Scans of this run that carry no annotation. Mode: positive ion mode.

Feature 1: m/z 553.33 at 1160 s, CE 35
425.34 9999, 535.37 1299, 493.30 547, 354.32 464, 536.39 417, 407.23 346

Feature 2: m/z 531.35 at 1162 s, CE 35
513.44 9999, 296.15 3308, 385.18 3064, 218.21 2829, 331.31 2817, 272.12 2673, 357.28 2342, 314.14 1551,
512.46 1526, 418.42 1378, 367.19 1124, 200.13 976, 201.12 912, 339.31 833, 495.43 826, 356.61 730,
494.78 665, 496.34 653, 340.18 627, 254.10 582, 322.20 575, 227.15 531

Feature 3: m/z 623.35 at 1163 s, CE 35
495.33 9999, 605.45 479, 588.43 382

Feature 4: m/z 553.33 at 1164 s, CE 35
425.31 9999, 535.49 1153, 493.38 520, 354.15 494, 534.58 410, 407.30 393, 543.55 374, 536.37 374

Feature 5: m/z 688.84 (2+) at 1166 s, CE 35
657.13 9999, 671.37 1106, 670.46 994, 916.50 601, 1173.74 469, 1109.58 452, 648.63 449, 852.53 423,
679.24 410, 669.75 381, 673.55 349, 560.46 343, 444.33 342, 672.40 323, 980.81 322

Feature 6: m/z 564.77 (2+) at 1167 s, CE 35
513.41 9999, 628.45 9530, 547.07 6611, 555.10 6503, 814.54 3064, 483.13 2929, 546.21 2773, 865.43 2459,
556.01 2285, 598.11 2120, 246.21 1473, 885.51 1446, 354.13 1269, 443.36 1257, 757.53 1061, 616.32 1051,
545.44 1028, 537.53 1020, 475.47 956, 554.24 849, 466.20 843, 548.09 829

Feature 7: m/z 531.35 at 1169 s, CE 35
513.44 9999, 296.15 3166, 331.28 2932, 385.32 2761, 218.19 2712, 272.15 2483, 357.30 2469, 512.49 1774,
314.01 1483, 418.47 1361, 367.17 1266, 495.39 1130, 200.17 945, 201.19 796, 339.23 749, 496.30 716,
478.47 620, 322.10 608, 340.21 597, 384.67 586, 356.49 545, 400.29 525

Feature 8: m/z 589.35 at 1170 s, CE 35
389.29 9999, 571.46 9213, 258.13 6166, 276.31 4138, 572.39 4104, 443.28 4096, 570.55 4035, 314.12 3984,
579.58 3613, 201.06 3266, 243.16 2910, 269.12 2766, 240.13 2335, 415.36 2114, 425.33 1950, 580.59 1687,
173.11 1676, 222.16 1670, 296.24 1637, 330.27 1323, 275.61 1317, 536.34 978

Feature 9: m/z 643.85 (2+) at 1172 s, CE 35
943.71 9999, 1158.74 5810, 635.18 5590, 1057.65 4004, 626.26 2293, 431.23 2154, 717.57 1867, 472.40 1698,
604.43 1692, 944.78 1406, 625.23 1153, 1159.84 1104, 476.37 935, 1140.68 909, 529.26 881, 1058.82 868,
327.12 712, 613.15 690, 846.70 652, 627.30 614, 634.24 530, 282.30 487

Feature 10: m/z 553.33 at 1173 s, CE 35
425.36 9999, 535.42 1235, 534.51 673, 493.29 562, 536.38 536, 354.37 478, 544.04 402, 523.23 400,
407.42 399

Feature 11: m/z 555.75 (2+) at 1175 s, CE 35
537.43 9999, 546.80 8217, 538.28 3820, 849.55 3047, 536.77 2573, 475.35 2507, 525.46 2456, 547.48 2309,
427.28 2066, 606.43 1598, 539.04 1114, 501.35 927, 734.42 922, 850.60 892, 261.96 850, 524.74 817,
426.35 801, 545.68 788, 544.85 779, 511.38 686, 505.25 645, 636.21 629

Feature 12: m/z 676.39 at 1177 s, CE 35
658.48 9999, 502.39 8490, 389.27 7958, 258.15 7006, 512.32 6157, 270.19 5956, 276.15 5746, 530.26 5541,
401.22 4321, 288.12 3791, 494.24 3291, 399.20 2893, 240.17 2413, 628.43 2318, 243.09 2113, 484.32 2086,
373.28 1969, 383.09 1903, 485.27 1843, 372.20 1819, 417.29 1682, 371.16 1608

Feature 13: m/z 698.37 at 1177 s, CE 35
570.34 9999, 552.42 933, 680.48 610

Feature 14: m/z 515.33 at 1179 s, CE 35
498.41 9999, 257.14 6435, 481.33 5878, 175.10 4626, 480.37 4585, 242.14 4091, 497.39 3825, 341.34 1871,
274.23 1594, 225.11 1443, 385.28 1022, 367.26 1020, 496.43 980, 271.27 978, 368.29 941, 158.07 745,
214.09 718, 382.26 691, 463.36 617, 402.30 581, 505.67 575, 325.30 533

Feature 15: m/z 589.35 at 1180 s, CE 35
389.22 9999, 571.39 9149, 258.13 5478, 276.24 5078, 570.60 4785, 572.30 4309, 314.16 3503, 443.48 3479,
243.16 3459, 269.00 2741, 240.14 2356, 201.19 2198, 579.68 2020, 580.48 1854, 425.19 1771, 415.29 1586,
222.05 1483, 296.21 1413, 173.14 1348, 442.72 1329, 553.42 1222, 330.18 1110

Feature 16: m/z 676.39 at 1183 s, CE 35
658.49 9999, 502.38 8061, 389.24 7221, 258.15 7128, 270.04 6674, 276.17 6078, 512.27 5854, 530.31 5322,
401.23 3984, 288.07 3818, 399.05 3752, 494.26 2842, 240.15 2287, 484.30 2207, 628.48 2169, 243.07 2154,
373.24 2154, 383.18 1847, 485.34 1839, 354.09 1727, 417.20 1642, 356.24 1629

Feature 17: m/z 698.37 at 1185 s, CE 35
570.42 9999, 552.37 956, 680.50 613, 668.37 340

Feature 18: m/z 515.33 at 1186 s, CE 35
498.40 9999, 481.36 5942, 257.25 5248, 175.14 4436, 497.35 4101, 480.41 4084, 242.08 3896, 274.32 1733,
341.34 1522, 225.05 1366, 385.26 1153, 256.59 1081, 496.46 976, 368.22 967, 367.32 940, 158.11 718,
271.26 718, 463.41 665, 382.20 554, 505.62 546, 324.28 507, 473.43 504

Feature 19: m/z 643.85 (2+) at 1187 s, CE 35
536.45 9999, 943.63 8495, 635.27 5371, 1158.75 5039, 1057.68 4216, 431.33 3772, 626.43 3325, 604.48 2529,
625.39 2466, 717.53 2060, 1071.74 2043, 634.63 1972, 472.46 1921, 944.72 1466, 1159.90 1365, 732.52 1290,
1140.79 1239, 537.09 1234, 527.61 1042, 613.45 1028, 1058.71 878, 529.25 851

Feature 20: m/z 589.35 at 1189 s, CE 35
571.31 9999, 389.32 7743, 258.16 6410, 572.31 5434, 276.16 4489, 314.07 3757, 443.37 3440, 243.13 3235,
200.98 3103, 570.36 2883, 579.67 2362, 269.16 1900, 415.25 1898, 240.19 1809, 553.51 1413, 173.12 1394,
296.23 1391, 580.36 1299, 222.14 1158, 425.19 1045, 388.71 1006, 554.44 997

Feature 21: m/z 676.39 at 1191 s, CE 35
658.38 9999, 502.28 8168, 389.30 6796, 258.16 6528, 270.06 6152, 276.16 5566, 512.26 5331, 530.26 4550,
287.96 4157, 401.15 3803, 494.33 3076, 399.30 2334, 240.20 2322, 484.36 2159, 628.50 1966, 373.19 1904,
485.37 1852, 383.12 1784, 243.30 1628, 417.21 1557, 467.23 1532, 372.16 1454

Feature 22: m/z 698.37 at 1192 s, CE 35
570.32 9999, 552.34 925, 680.52 692, 668.43 367

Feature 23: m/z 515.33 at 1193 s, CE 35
498.36 9999, 257.19 5434, 481.38 4704, 497.38 4389, 480.36 4140, 175.13 4123, 242.04 3513, 341.28 1655,
274.20 1470, 496.48 1252, 225.10 1217, 271.30 1020, 505.69 940, 385.32 927, 368.35 879, 367.32 861,
158.08 789, 463.40 601, 382.31 585, 214.06 565, 420.53 562, 469.39 526

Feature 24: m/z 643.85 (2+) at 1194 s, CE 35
536.34 9999, 943.62 8515, 635.16 7299, 1158.72 5644, 431.34 4504, 1057.76 4243, 626.54 3559, 604.43 3029,
625.61 2934, 717.54 2265, 472.29 1836, 1071.77 1784, 537.03 1720, 732.62 1526, 527.67 1374, 944.70 1357,
413.22 1243, 845.58 1232, 1140.68 1217, 1159.74 1141, 627.59 944, 622.14 878

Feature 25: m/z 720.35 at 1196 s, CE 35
702.51 9999, 574.30 6093, 690.46 3989, 700.48 2661, 701.84 2335, 672.42 2138, 684.37 1920, 556.33 1855,
423.29 961, 689.61 744, 654.56 655, 544.32 641, 622.43 572, 703.46 550, 606.27 545, 671.07 514,
552.38 488, 526.28 469, 592.47 459, 302.23 449, 660.28 379, 615.44 355

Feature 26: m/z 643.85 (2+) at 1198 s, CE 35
536.48 9999, 943.58 9545, 431.32 4851, 1158.74 4453, 634.85 4133, 1057.73 3772, 626.39 3608, 625.43 3391,
604.40 2341, 717.68 2207, 472.34 2187, 635.58 2138, 944.62 1632, 1071.73 1523, 1140.75 1179, 413.21 1166,
612.60 1141, 732.56 1110, 529.56 1083, 1159.80 953, 621.94 944, 627.47 906

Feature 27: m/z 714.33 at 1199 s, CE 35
684.42 9999, 666.44 3584, 696.45 2763, 568.43 2167, 586.40 1660, 538.28 1175, 556.27 891, 654.41 882,
585.66 735, 457.26 601, 695.63 546, 636.42 487, 609.36 449, 540.28 326, 567.81 308

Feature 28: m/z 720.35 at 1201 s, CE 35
702.49 9999, 574.33 5825, 690.38 4433, 701.76 3154, 700.44 2715, 556.29 2005, 672.36 1896, 684.51 1567,
423.28 803, 606.20 788, 544.28 641, 526.36 632, 687.59 538, 671.10 516, 552.28 475, 654.43 423,
605.36 403, 592.55 350, 302.24 341, 591.65 317

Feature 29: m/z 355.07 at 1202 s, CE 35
267.02 9999, 284.86 1571, 337.12 933, 336.16 366, 339.12 318

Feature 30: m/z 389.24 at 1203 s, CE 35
147.03 9999, 371.12 4960, 130.13 3755, 353.25 3410, 276.15 3176, 243.17 2895, 354.28 2676, 129.09 2295,
215.24 1985, 310.30 1961, 345.13 1838, 258.22 1737, 175.16 1688, 372.18 1586, 370.38 1463, 379.57 1260,
242.17 906, 380.48 890, 240.03 745, 331.18 485, 289.11 483, 294.90 406

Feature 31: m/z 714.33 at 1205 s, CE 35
684.60 9999, 666.37 4697, 696.40 3425, 568.42 2756, 586.38 2204, 683.97 1861, 538.33 1203, 556.30 965,
654.45 918, 457.28 751, 585.54 614, 609.52 600, 695.37 481, 648.37 399, 540.39 398, 697.50 351,
636.59 348, 618.32 336, 678.44 304

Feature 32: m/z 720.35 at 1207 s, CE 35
702.51 9999, 574.38 5371, 690.48 3767, 700.40 3286, 701.84 3198, 672.47 2158, 684.47 1649, 556.42 1584,
423.23 990, 689.47 968, 544.31 845, 606.24 752, 703.41 709, 622.19 515, 592.40 514, 302.27 491,
552.32 473, 670.85 467, 526.46 435, 605.25 364, 395.28 362, 654.26 357

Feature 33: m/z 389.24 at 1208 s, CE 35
147.13 9999, 371.14 3994, 130.04 3840, 353.24 3103, 276.22 2971, 129.08 2488, 354.24 2409, 372.19 2084,
258.27 1990, 175.07 1780, 243.24 1710, 215.13 1645, 370.48 1373, 310.42 1183, 345.27 1183, 379.49 830,
380.31 820, 242.60 787, 294.96 649, 240.20 608, 241.98 557, 275.12 511

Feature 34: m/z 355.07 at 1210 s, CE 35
267.01 9999, 285.00 1553, 337.08 902, 339.23 490

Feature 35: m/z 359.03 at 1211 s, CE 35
340.98 9999, 349.87 1568, 270.04 1395, 342.14 1200, 269.03 1066, 268.14 986, 349.16 854, 326.91 697,
271.11 536, 350.81 480, 334.66 446, 323.09 439, 359.09 385, 314.26 363, 342.97 322

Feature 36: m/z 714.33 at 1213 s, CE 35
684.50 9999, 666.36 4199, 696.44 3017, 568.32 2612, 586.34 2315, 538.36 1427, 683.87 1167, 654.38 1010,
556.29 970, 695.62 824, 609.44 643, 457.43 511, 585.31 395, 697.46 345, 636.62 338, 540.37 337,
678.36 318, 649.37 308

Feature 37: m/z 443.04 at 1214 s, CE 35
266.00 9999, 425.19 7397, 426.15 6650, 424.23 4548, 265.10 3947, 200.03 3698, 323.03 1872, 336.15 1387,
433.92 1310, 232.00 972, 407.14 830, 156.07 751, 398.17 748, 399.14 736, 334.12 706, 414.34 599,
396.26 561, 384.36 550, 307.17 547, 408.21 541, 397.18 533, 329.08 525

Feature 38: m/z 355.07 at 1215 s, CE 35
266.96 9999, 285.14 1146, 337.11 738, 339.10 401, 284.54 398, 336.38 314

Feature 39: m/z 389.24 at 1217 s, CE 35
147.09 9999, 371.24 4284, 130.15 3962, 353.30 3093, 276.08 3059, 129.06 2966, 354.29 2447, 258.21 2239,
243.02 2121, 310.21 1913, 175.07 1827, 372.21 1792, 215.06 1715, 370.46 1631, 345.25 1444, 242.15 1144,
380.45 1021, 240.13 816, 295.05 673, 379.61 613, 335.25 432, 352.68 403

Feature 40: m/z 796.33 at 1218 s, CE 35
698.46 9999, 778.23 3974, 714.31 1167, 776.53 1075, 779.20 960, 744.29 781, 681.72 746, 682.48 699,
762.50 694, 777.29 669, 760.43 639, 759.80 547, 747.37 498, 697.26 484, 667.46 424, 515.63 417,
766.30 389, 769.67 369, 761.65 365, 785.86 345, 664.15 337, 757.88 334

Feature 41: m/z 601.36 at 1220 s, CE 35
431.34 9999, 583.35 7084, 370.20 4365, 566.45 3564, 299.16 3479, 398.19 3034, 437.31 2910, 427.38 2505,
374.23 2212, 353.28 2030, 204.09 1961, 455.39 1688, 356.24 1655, 410.21 1466, 317.36 1222, 565.49 1156,
239.05 1041, 592.51 1022, 271.16 948, 590.74 897, 473.19 846, 285.12 834

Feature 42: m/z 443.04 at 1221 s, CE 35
266.05 9999, 425.40 5331, 426.19 4702, 199.94 3669, 424.42 3640, 264.99 3083, 336.21 1595, 323.05 1548,
232.02 903, 406.36 597, 433.79 558, 398.36 545, 433.08 524, 155.92 490, 233.99 450, 397.34 446,
407.14 443, 267.18 441, 423.41 436, 427.49 420, 307.08 414, 408.21 411

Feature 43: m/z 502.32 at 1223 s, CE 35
258.16 9999, 276.17 6840, 484.23 6132, 240.09 4775, 483.21 3774, 227.05 3391, 389.25 2807, 485.16 2790,
493.03 2383, 222.15 2115, 199.16 1598, 467.37 1492, 356.26 1199, 444.23 870, 466.32 759, 480.46 753,
492.08 737, 479.49 721, 438.63 701, 471.74 685, 147.18 620, 409.16 568

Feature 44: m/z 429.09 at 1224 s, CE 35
341.04 9999, 411.15 1221, 358.76 1055, 410.24 784, 318.79 431, 419.11 317

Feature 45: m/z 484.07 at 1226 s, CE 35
466.12 9999, 467.07 9848, 323.09 4582, 393.06 4196, 465.16 3327, 377.31 3144, 440.23 2744, 424.64 2071,
232.05 1892, 307.18 1869, 273.09 1854, 334.02 1616, 425.38 1537, 258.12 1512, 200.05 1324, 390.04 1146,
474.56 1096, 349.09 1072, 475.42 1048, 234.10 1023, 184.14 975, 376.60 928

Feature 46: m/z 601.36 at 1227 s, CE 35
431.35 9999, 583.61 5947, 370.29 4011, 566.42 3530, 398.26 3401, 299.11 2661, 427.27 2617, 437.48 2334,
582.84 2318, 353.20 2198, 455.22 2115, 374.29 1996, 590.93 1704, 204.17 1637, 356.19 1586, 317.23 1550,
410.37 1334, 565.44 1269, 339.31 900, 592.11 881, 271.23 863, 285.05 837

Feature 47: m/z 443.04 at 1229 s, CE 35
266.03 9999, 426.16 5815, 425.19 4653, 199.99 3774, 265.15 3689, 424.29 2033, 323.09 1738, 336.12 1186,
232.08 1059, 433.41 804, 155.96 543, 307.09 524, 398.64 518, 407.19 485, 408.13 428, 234.14 422,
384.00 420, 412.39 391, 423.68 361, 178.00 342, 348.93 341, 434.39 329

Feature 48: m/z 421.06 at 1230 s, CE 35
210.07 9999, 404.05 3427, 403.11 2272, 402.23 1110, 411.61 718, 307.01 650, 392.22 437

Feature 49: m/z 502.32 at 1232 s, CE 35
258.14 9999, 276.09 5947, 483.10 5239, 484.19 4882, 485.11 2890, 240.31 2539, 492.58 2494, 227.26 2384,
389.32 2353, 467.30 1723, 198.99 1645, 222.05 1610, 493.59 1411, 356.17 1199, 466.20 712, 226.63 699,
445.02 475, 388.13 468, 427.30 450, 440.83 412, 407.89 407, 481.70 404

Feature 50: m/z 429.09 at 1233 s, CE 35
341.05 9999, 411.11 1079, 358.80 811, 410.14 671, 319.06 463, 419.45 406

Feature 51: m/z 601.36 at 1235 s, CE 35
431.35 9999, 583.46 7675, 370.32 4514, 299.10 3667, 398.16 3352, 566.35 3281, 437.34 2666, 427.31 2441,
353.36 2379, 374.27 2289, 204.22 1999, 455.25 1703, 582.73 1703, 317.28 1600, 590.89 1579, 565.31 1549,
356.22 1511, 285.13 1308, 410.35 1188, 592.14 1057, 271.15 1027, 339.21 995

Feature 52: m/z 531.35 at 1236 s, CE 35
513.55 9999, 512.61 3059, 385.14 2973, 272.07 2346, 331.30 2273, 296.10 2104, 218.23 2095, 357.28 2026,
418.41 1404, 495.34 1208, 367.32 1113, 320.07 914, 314.23 851, 200.12 845, 201.18 779, 443.02 716,
339.27 649, 522.22 605, 496.33 583, 322.24 579, 340.20 578, 428.45 502

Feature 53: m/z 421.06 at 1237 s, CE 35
210.02 9999, 404.12 3469, 403.14 2016, 402.30 789, 306.94 447

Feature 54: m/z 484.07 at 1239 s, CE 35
467.04 9999, 466.09 8930, 322.96 4709, 393.08 4047, 377.25 3703, 465.16 3044, 425.25 2361, 232.02 2071,
475.03 1927, 440.32 1776, 258.17 1573, 273.10 1485, 199.98 1449, 474.14 1434, 304.12 1295, 367.99 1294,
333.96 1293, 302.24 1256, 184.07 1105, 448.12 1065, 307.08 1037, 423.15 1014

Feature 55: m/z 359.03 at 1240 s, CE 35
341.11 9999, 349.54 2741, 340.47 2517, 270.02 1467, 269.02 1322, 350.49 967, 342.23 925, 326.89 835,
358.94 725, 271.07 723, 268.03 627, 331.18 557, 287.03 526, 175.15 477, 314.40 459, 288.01 436,
343.05 426, 259.21 344, 324.18 340, 329.11 312

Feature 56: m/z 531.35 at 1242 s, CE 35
513.38 9999, 296.12 2746, 218.27 2558, 385.29 2402, 331.28 2375, 272.11 2134, 357.30 1902, 512.41 1672,
514.16 1532, 418.34 1284, 320.08 1181, 314.19 1067, 200.09 1051, 495.46 983, 367.22 923, 511.08 860,
496.39 742, 521.67 710, 443.01 709, 201.12 685, 339.30 659, 384.61 617

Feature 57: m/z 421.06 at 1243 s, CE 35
210.06 9999, 404.06 3449, 403.10 1847, 402.28 639, 411.36 449, 307.11 442, 178.11 326

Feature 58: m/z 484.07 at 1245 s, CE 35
467.18 9999, 466.15 7953, 323.20 5131, 393.11 4834, 377.18 3823, 465.34 2597, 425.11 2243, 475.10 1833,
307.10 1771, 232.00 1684, 273.11 1359, 200.14 1296, 423.15 1246, 474.14 1246, 391.07 1228, 258.00 1145,
375.14 1087, 336.23 971, 392.11 965, 234.14 942, 440.20 939, 407.01 931

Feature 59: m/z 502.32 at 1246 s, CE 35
258.23 9999, 484.15 8466, 276.11 6918, 483.06 6825, 240.05 4575, 485.13 3672, 227.09 3232, 389.37 2627,
467.35 2336, 222.11 2209, 444.13 1831, 199.13 1784, 492.70 1644, 356.26 1266, 493.44 1165, 466.20 943,
486.13 913, 274.99 792, 458.17 642, 452.82 538, 457.18 533, 147.16 532

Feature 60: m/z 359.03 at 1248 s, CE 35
341.05 9999, 349.50 1950, 270.07 1866, 340.39 1461, 269.05 1244, 342.09 769, 326.99 717, 267.94 674,
271.19 608, 175.15 490, 350.31 398, 286.98 396, 339.61 373, 315.00 337, 324.15 322, 343.07 317

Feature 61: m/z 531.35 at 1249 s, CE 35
513.36 9999, 331.24 2744, 296.18 2710, 357.39 2409, 385.34 2278, 218.16 2001, 272.08 1844, 512.38 1826,
314.11 1404, 495.41 1312, 514.19 1312, 418.36 1244, 320.26 1180, 367.21 1178, 511.11 937, 496.42 895,
521.57 775, 443.15 768, 200.22 688, 201.13 688, 522.45 590, 428.28 574

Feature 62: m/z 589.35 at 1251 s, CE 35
571.48 9999, 572.38 7987, 389.44 5561, 258.18 4533, 570.63 4177, 276.17 3115, 443.27 2661, 573.35 2346,
314.32 2165, 243.23 1981, 201.04 1858, 240.11 1462, 579.78 1401, 269.25 1369, 555.31 1345, 553.23 1306,
580.62 1224, 415.34 1208, 567.15 1183, 371.09 1174, 475.12 1095, 425.34 1034

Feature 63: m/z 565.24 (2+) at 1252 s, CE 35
467.04 9999, 547.24 9276, 849.57 5351, 556.44 4289, 548.23 3979, 475.41 3806, 445.15 3427, 546.39 2988,
526.21 2863, 513.44 2639, 628.40 2568, 517.52 2270, 555.19 1974, 606.56 1836, 983.38 1714, 476.35 1644,
555.84 1608, 524.26 1550, 529.18 1488, 512.83 1413, 734.40 1401, 655.40 1291

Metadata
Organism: Homo sapiens
Mass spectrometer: Thermo LTQ XL
Sample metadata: material: sweat; treatment: exercise on treadmill; fraction: gel slice N; method: gel loaded with 2ug_Protein; chromatography: Reversed phase; Easy-Spray PepMap 50µm x 150µm, 100Å, 2µm
Data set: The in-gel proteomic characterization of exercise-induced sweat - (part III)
